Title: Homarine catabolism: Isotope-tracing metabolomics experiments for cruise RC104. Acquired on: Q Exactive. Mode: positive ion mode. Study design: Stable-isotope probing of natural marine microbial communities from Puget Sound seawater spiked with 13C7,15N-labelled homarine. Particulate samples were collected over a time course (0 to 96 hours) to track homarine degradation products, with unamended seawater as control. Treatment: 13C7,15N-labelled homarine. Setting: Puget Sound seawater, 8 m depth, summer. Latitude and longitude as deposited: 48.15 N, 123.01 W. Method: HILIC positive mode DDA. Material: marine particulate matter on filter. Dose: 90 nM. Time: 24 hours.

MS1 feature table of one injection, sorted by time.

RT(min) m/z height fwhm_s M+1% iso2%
23.99 652.757 9.3e3 17 - -
24.01 88.096 4.9e4 568 - -
24.01 587.848 1.5e4 14 - -
24.01 128.082 1.1e4 30 - -
24.04 228.951 2.4e4 15 - -
24.04 91.055 1.3e4 16 - -
24.06 77.039 3.8e4 8 - -
24.06 122.970 2.5e4 16 - -
24.06 180.989 2.5e4 6 - -
24.06 107.071 2.5e4 50 - -
24.06 356.897 2.4e4 13 - -
24.06 96.045 2.4e4 12 - -
24.06 114.105 2.3e4 7 - -
24.06 172.152 1.8e4 8 - -
24.06 112.087 1.6e4 26 - -
24.06 233.122 1.5e4 12 - -
24.08 92.037 2.6e4 7 - -
24.08 170.027 2.2e4 53 - -
24.08 128.936 2.2e4 8 - -
24.08 61.042 2.1e4 7 - -
24.08 80.948 1.6e4 8 - -
24.08 123.055 1.5e4 20 - -
24.10 78.956 4.1e4 19 - -
24.10 227.937 1.9e4 8 - -
24.10 206.914 1.7e4 8 - -
24.10 62.991 1.7e4 8 - -
24.12 82.538 3.9e4 15 - -
24.12 112.062 2.8e4 13 - -
24.12 226.904 2.5e4 8 - -
24.12 230.084 2.0e4 32 - -
24.14 93.022 4.5e4 34 - -
24.14 89.071 4.5e4 18 - -
24.14 188.941 2.6e4 17 - -
24.15 219.047 4.3e4 40 - -
24.15 273.126 2.3e4 94 - -
24.17 105.045 4.9e4 30 - -
24.17 160.023 4.1e4 18 - -
24.17 187.945 3.8e4 9 - -
24.17 131.118 3.4e4 36 - -
24.17 62.991 2.7e4 9 - -
24.19 110.072 4.5e4 47 - -
24.19 213.282 3.5e4 16 - -
24.19 214.902 3.2e4 23 - -
24.19 62.853 2.8e4 9 - -
24.20 77.039 4.8e4 7 - -
24.20 144.138 4.2e4 10 - -
24.20 84.964 2.2e4 10 - -
24.22 252.916 4.4e4 17 - -
24.22 591.859 4.3e4 6 - -
24.22 113.071 4.1e4 16 - -
24.22 398.872 3.1e4 10 - -
24.23 134.118 4.4e4 38 - -
24.25 184.920 4.2e4 21 - -
24.25 99.056 3.8e4 20 - -
24.25 694.544 3.3e4 12 - -
24.27 128.850 4.9e4 13 - -
24.27 128.983 4.5e4 11 - -
24.27 87.056 4.0e4 14 - -
24.28 245.095 4.4e4 72 - -
24.29 671.831 5.0e4 10 - -
24.29 480.822 4.2e4 16 - -
24.31 65.014 5.0e4 8 - -
24.31 102.055 4.0e4 16 - -
24.33 728.823 4.7e4 6 - -
24.33 129.090 4.5e4 9 - -
24.36 210.058 5.2e4 9 - -
24.36 802.783 4.9e4 6 - -
24.36 129.057 4.9e4 19 - -
24.36 261.143 4.7e4 72 - -
24.36 100.025 3.2e4 8 - -
24.37 477.846 5.1e4 8 - -
24.37 709.785 5.0e4 6 - -
24.37 382.872 4.2e4 7 - -
24.37 160.023 4.0e4 7 - -
24.41 453.892 5.1e4 7 - -
24.41 254.932 5.1e4 6 - -
24.41 235.851 3.9e4 18 - -
24.43 62.973 4.2e4 25 - -
24.43 531.832 3.6e4 6 - -
24.46 184.920 3.6e4 6 - -
24.48 63.112 3.8e4 7 - -
24.49 93.022 3.8e4 7 - -
24.56 540.348 5.3e4 6 - -
24.56 110.072 4.3e4 15 - -
24.58 102.128 3.7e4 10 - -
24.59 62.973 3.9e4 11 - -
24.67 63.112 3.8e4 13 - -
24.72 128.850 4.9e4 15 - -
24.73 707.342 5.3e4 4 - -
24.73 447.348 4.2e4 8 - -
24.76 128.918 4.4e4 6 - -
24.79 232.114 5.3e4 13 - -
24.79 126.078 4.3e4 7 - -
24.80 398.872 3.7e4 5 - -
24.84 518.366 3.7e4 6 - -
24.84 254.932 3.2e4 6 - -
24.86 129.019 3.5e4 7 - -
